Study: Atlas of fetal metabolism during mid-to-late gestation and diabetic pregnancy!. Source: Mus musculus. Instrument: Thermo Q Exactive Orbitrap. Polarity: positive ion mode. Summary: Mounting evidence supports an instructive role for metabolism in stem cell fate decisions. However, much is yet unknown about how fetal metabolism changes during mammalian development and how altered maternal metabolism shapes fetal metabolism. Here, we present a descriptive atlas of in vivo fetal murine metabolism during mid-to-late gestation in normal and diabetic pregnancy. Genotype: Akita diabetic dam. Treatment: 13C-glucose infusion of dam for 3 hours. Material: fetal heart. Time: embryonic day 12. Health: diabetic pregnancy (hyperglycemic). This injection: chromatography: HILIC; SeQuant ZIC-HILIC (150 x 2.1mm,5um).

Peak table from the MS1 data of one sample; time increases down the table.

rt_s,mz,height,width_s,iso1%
973,558.831,1.1e5,20,-
973,372.829,8.8e4,24,-
973,580.813,7.2e4,17,-
973,496.830,5.7e4,20,-
973,474.848,5.0e4,21,-
973,434.830,4.9e4,20,-
973,518.812,4.8e4,17,-
973,412.822,4.5e4,20,-
973,764.751,4.1e4,17,-
973,456.812,3.5e4,20,-
973,642.813,3.5e4,20,-
973,702.750,3.3e4,17,-
973,494.768,2.9e4,21,-
973,730.743,2.9e4,14,-
973,618.769,2.9e4,14,-
973,308.856,2.7e4,24,-
973,742.769,2.4e4,17,-
973,152.972,2.3e4,41,-
973,184.947,1.9e4,14,-
973,646.761,1.8e4,24,-
973,560.830,1.8e4,24,-
973,414.846,1.6e4,21,-
973,374.827,1.2e4,28,-
973,640.749,1.1e4,28,-
977,328.866,2.8e5,24,-
977,244.883,1.8e5,24,-
977,306.884,1.6e5,24,-
977,80.954,1.1e5,31,-
977,574.804,9.3e4,28,-
977,390.866,6.7e4,21,-
977,596.786,6.5e4,28,-
977,144.923,6.0e4,21,-
977,284.876,4.9e4,24,-
977,680.769,4.7e4,21,-
977,512.804,4.2e4,28,-
977,160.923,3.8e4,24,-
977,330.863,3.7e4,24,-
977,780.725,3.6e4,28,-
977,534.786,3.5e4,31,-
977,658.786,3.2e4,21,-
977,864.708,2.9e4,17,-
977,428.797,2.8e4,31,-
977,124.944,2.6e4,31,-
977,160.908,2.5e4,24,-
977,144.880,2.5e4,24,-
977,718.725,2.5e4,28,-
977,472.786,2.4e4,31,-
977,324.830,2.2e4,38,-
977,352.845,2.2e4,21,-
977,802.707,2.1e4,17,-
977,598.785,1.8e4,17,-
977,746.717,1.6e4,21,-
977,948.688,1.4e4,21,-
977,390.801,1.1e4,38,-
977,332.162,9.3e3,42,-
980,344.839,1.9e5,28,-
980,202.892,1.7e5,28,-
980,322.832,1.3e5,31,-
980,366.821,1.1e5,35,-
980,428.822,9.5e4,35,-
980,612.760,6.4e4,31,-
980,406.840,5.4e4,24,-
980,388.803,5.3e4,35,-
980,144.910,4.9e4,31,-
980,79.990,4.6e4,28,-
980,696.742,4.5e4,28,-
980,490.822,4.3e4,28,-
980,450.804,4.0e4,31,-
980,346.837,3.9e4,31,-
980,506.796,3.3e4,48,-
980,144.974,3.1e4,27,-
980,324.855,3.0e4,24,-
980,164.898,2.6e4,24,-
980,674.760,2.6e4,28,-
980,368.819,2.5e4,31,-
980,246.882,2.5e4,21,-
980,222.902,2.3e4,24,-
980,880.681,2.2e4,24,-
980,576.802,2.0e4,31,-
980,510.742,1.9e4,35,-
980,758.742,1.9e4,31,-
980,634.742,1.8e4,35,-
980,798.696,1.5e4,24,-
980,421.173,1.4e4,62,-
980,78.949,1.4e4,28,-
980,656.723,1.2e4,28,-
980,738.733,1.1e4,21,-
980,754.706,1.1e4,24,-
980,530.776,9.9e3,35,-
980,508.794,9.6e3,42,-
980,594.726,8.8e3,42,-
980,673.728,8.4e3,24,-
984,260.857,2.3e5,24,-
984,96.928,1.8e5,24,-
984,298.813,1.5e5,52,-
984,322.858,1.2e5,24,-
984,218.866,9.8e4,24,-
984,360.813,9.3e4,52,-
984,590.778,7.6e4,38,-
984,444.796,6.8e4,48,-
984,382.795,6.1e4,48,-
984,262.855,5.3e4,24,-
984,338.806,4.8e4,52,-
984,140.917,4.6e4,24,-
984,628.734,4.5e4,42,-
984,712.716,4.4e4,35,30
984,300.811,4.2e4,52,-
984,528.778,4.0e4,35,-
984,160.878,4.0e4,31,-
984,238.875,3.8e4,24,-
984,243.980,3.7e4,52,-
984,288.006,3.3e4,59,-
984,422.814,3.1e4,49,-
984,796.699,2.9e4,28,-
984,466.778,2.7e4,45,-
984,404.777,2.5e4,52,-
984,180.871,2.4e4,24,-
984,198.923,2.3e4,55,-
984,734.698,2.3e4,31,-
984,550.760,2.3e4,35,-
984,592.776,2.2e4,38,-
984,446.794,2.1e4,45,-
984,384.793,2.1e4,45,-
984,690.733,2.0e4,35,-
984,144.945,1.9e4,45,-
984,614.759,1.8e4,28,-
984,430.820,1.8e4,38,-
984,630.732,1.8e4,42,-
984,608.750,1.8e4,49,-
984,566.734,1.8e4,45,-
984,488.760,1.7e4,35,-
984,444.771,1.7e4,38,-
984,750.672,1.7e4,35,-
984,896.656,1.7e4,31,-
984,662.736,1.6e4,35,69
984,340.804,1.6e4,45,-
984,650.716,1.6e4,38,-
984,774.716,1.5e4,28,-
984,232.040,1.5e4,55,-
984,526.716,1.3e4,31,-
984,160.910,1.3e4,17,-
984,704.727,1.3e4,24,-
984,912.630,1.3e4,35,-
984,762.691,1.3e4,31,71
984,730.688,1.2e4,42,-
984,651.747,1.2e4,24,-
984,790.689,1.2e4,38,-
984,710.709,1.1e4,28,-
984,670.724,1.0e4,28,-
984,756.678,9.9e3,21,-
984,552.758,9.3e3,17,-
984,918.637,8.1e3,21,-
987,112.980,4.6e4,35,-
987,728.690,2.8e4,45,-
987,277.094,2.5e4,63,-
987,812.672,2.3e4,31,-
987,94.940,1.3e4,17,-
987,814.671,1.2e4,31,-
987,678.709,1.2e4,35,-
987,176.901,1.1e4,14,-
987,572.741,9.5e3,31,-
987,672.697,9.0e3,28,-
987,514.803,8.5e3,14,-
991,89.069,2.3e4,31,-
991,504.734,1.1e4,38,-
991,778.663,8.4e3,24,-
991,652.714,7.5e3,24,-
994,671.724,9.0e3,21,-
994,772.653,6.8e3,21,-
994,468.776,6.1e3,21,-
998,226.910,6.7e3,35,-
1001,278.211,6.2e3,171,-
1001,542.690,5.7e3,24,-
1005,668.719,6.5e3,14,-
1005,432.237,5.6e3,118,-
1008,212.126,1.8e4,35,-
1008,482.752,1.3e4,42,-
1008,582.707,1.1e4,38,-
1008,667.719,6.5e3,17,-
1008,637.719,6.1e3,14,-
1008,586.743,5.9e3,14,-
1008,162.112,5.0e3,150,-
1011,606.752,4.8e4,49,-
1011,460.769,4.3e4,45,-
1011,622.726,3.7e4,28,-
1011,644.708,3.0e4,42,-
1011,398.770,2.9e4,31,-
1011,522.770,2.7e4,45,-
1011,362.811,2.4e4,49,-
1011,544.752,2.2e4,49,-
1011,660.681,1.9e4,21,-
1011,624.724,1.9e4,21,34
1011,744.663,1.9e4,24,-
1011,560.725,1.5e4,24,-
1011,646.706,1.5e4,42,-
1011,666.689,1.4e4,42,-
1011,638.699,1.3e4,17,-
1011,538.744,1.2e4,17,-
1011,706.707,1.2e4,38,-
1011,766.646,1.1e4,38,-
